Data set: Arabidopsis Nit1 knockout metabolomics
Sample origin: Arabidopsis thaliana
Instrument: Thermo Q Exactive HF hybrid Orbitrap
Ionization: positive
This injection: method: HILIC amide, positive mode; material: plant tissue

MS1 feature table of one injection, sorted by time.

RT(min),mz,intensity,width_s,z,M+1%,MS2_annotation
8.10,129.066,1.1e8,3,1,0,C5H9N2O2+
8.13,74.060,2.0e7,4,1,3,
8.13,287.070,7.9e6,3,1,12,C11H15N2O5S+
8.13,175.108,3.9e8,3,1,8,
8.14,120.066,3.3e8,4,1,4,C4H10NO3+
8.14,206.103,5.3e7,3,1,9,C8H16NO5+
8.14,102.055,4.8e7,4,1,5,
8.14,74.060,2.5e7,6,1,3,
8.15,210.076,3.2e7,3,1,11,
8.17,203.114,1.8e7,4,1,7,C7H15N4O3+
8.17,205.119,1.7e7,4,1,9,C8H17N2O4+
8.17,221.096,9.3e6,3,-,-,
8.19,233.114,2.6e7,3,1,9,
8.19,134.081,1.3e7,2,-,-,
8.22,134.081,9.0e7,3,1,6,
8.23,88.076,8.0e6,2,-,-,
8.23,314.110,1.1e7,5,1,12,
8.25,256.082,4.4e8,4,1,12,
8.26,124.040,1.1e8,4,1,6,
8.26,76.039,4.3e7,1,-,-,
8.27,76.039,1.1e8,2,1,3,
8.28,76.039,1.4e8,2,1,2,
8.28,142.098,4.9e7,3,1,6,Histidinol; C6H11N3O [M+H]+
8.28,115.087,1.3e7,3,1,6,C5H11N2O+
8.29,175.108,4.1e8,3,1,8,
8.29,224.113,2.0e7,7,1,7,C8H18NO6+
8.29,157.097,1.7e7,3,1,7,C7H13N2O2+
8.29,158.081,1.0e7,3,1,8,
8.30,305.135,6.1e7,3,1,13,C12H21N2O7+
8.31,97.029,1.5e7,2,1,6,C5H5O2+
8.32,418.156,6.2e7,2,1,15,C14H28NO13+
8.32,124.040,2.5e7,2,-,-,
8.32,127.039,1.9e7,4,1,6,
8.32,145.050,1.8e7,4,1,6,
8.32,85.029,1.5e7,3,1,5,
8.32,247.129,1.3e7,3,1,11,
8.33,360.151,1.7e8,4,1,14,
8.33,325.113,2.1e7,4,1,12,
8.33,180.087,9.8e6,5,1,6,
8.33,343.124,7.9e6,4,1,12,
8.33,76.039,3.4e7,3,-,-,
8.33,97.029,1.3e7,4,1,7,C5H5O2+
8.35,292.133,8.9e6,3,1,16,C11H22N3O4S+
8.35,162.076,4.3e7,3,1,6,
8.35,365.106,1.9e7,8,-,-,
8.35,226.071,1.8e7,3,1,10,C10H12NO5+
8.35,568.188,1.2e7,3,1,24,C22H34NO16+
8.35,381.080,8.7e6,7,1,14,
8.35,298.132,7.6e6,7,-,-,C11H24NO6S+
8.36,194.085,1.1e8,3,1,7,
8.39,256.129,7.3e7,3,1,12,C11H18N3O4+
8.41,191.103,3.3e8,3,1,8,C7H15N2O4+
8.42,174.076,1.3e7,3,1,8,C7H12NO4+
8.42,249.108,8.5e6,4,1,9,C9H17N2O6+
8.42,166.054,9.6e6,3,1,6,Methionine sulfoxide; C5H11NO3S [M+H]+
8.44,205.119,1.2e7,3,1,10,C8H17N2O4+
8.45,145.145,4.4e8,3,1,6,C6H17N4+
8.47,156.150,1.5e7,3,1,8,C8H18N3+
8.47,258.110,2.0e9,5,1,9,
8.47,515.214,4.4e7,3,1,19,C16H41N2O12P2+
8.47,64.526,2.0e7,5,-,-,
8.47,64.527,1.4e7,5,-,-,
8.48,131.053,4.7e7,2,1,11,
8.49,147.077,1.8e9,4,1,6,
8.49,130.050,8.4e8,6,1,5,
8.49,84.045,8.8e7,6,1,5,
8.49,101.071,2.1e7,4,1,6,
8.49,104.107,1.5e7,5,1,10,C5H14NO+
8.50,152.108,1.5e7,7,1,5,
8.50,148.074,1.5e7,5,-,-,
8.50,258.123,9.7e6,5,-,-,
8.51,258.098,1.6e7,4,-,-,
8.53,134.056,1.4e7,2,-,-,
8.53,61.040,1.1e7,2,-,-,
8.55,177.062,1.1e8,3,1,4,C4H8N4O4 [M+H]+
8.55,60.045,2.1e7,2,1,3,
8.55,88.039,1.7e7,2,1,2,
8.56,147.077,9.8e8,3,-,-,
8.56,148.074,7.6e6,3,-,-,
8.56,106.050,2.9e8,3,1,3,C3H7NO3 [M+H]+
8.56,279.119,1.9e7,3,1,9,C10H19N2O7+
8.57,219.098,8.7e6,3,1,12,
8.58,146.064,1.5e7,3,-,-,C6H12NOS+
8.59,305.135,1.2e7,4,1,14,C12H21N2O7+
8.63,133.061,1.4e9,4,1,0,
8.63,87.055,7.7e7,4,1,3,
8.63,134.064,6.7e7,4,1,1,
8.63,116.034,6.5e7,3,1,4,C4H6NO3+
8.63,265.115,1.2e7,3,1,8,
8.63,134.058,1.0e7,3,1,4,
8.63,74.024,8.8e6,4,-,-,
8.65,147.077,1.8e8,3,-,-,
8.65,155.043,8.2e6,6,-,-,
8.67,151.079,3.5e7,3,1,5,
8.67,148.061,1.4e9,3,1,6,glutamic acid; C5H9NO4 [M+H]+
8.67,130.050,2.8e8,3,1,5,
8.67,84.045,8.4e7,3,1,5,
8.67,102.055,5.1e7,3,1,4,
8.67,162.076,8.8e6,8,1,8,C6H12NO4+
8.68,286.093,6.2e7,3,1,13,C12H16NO7+
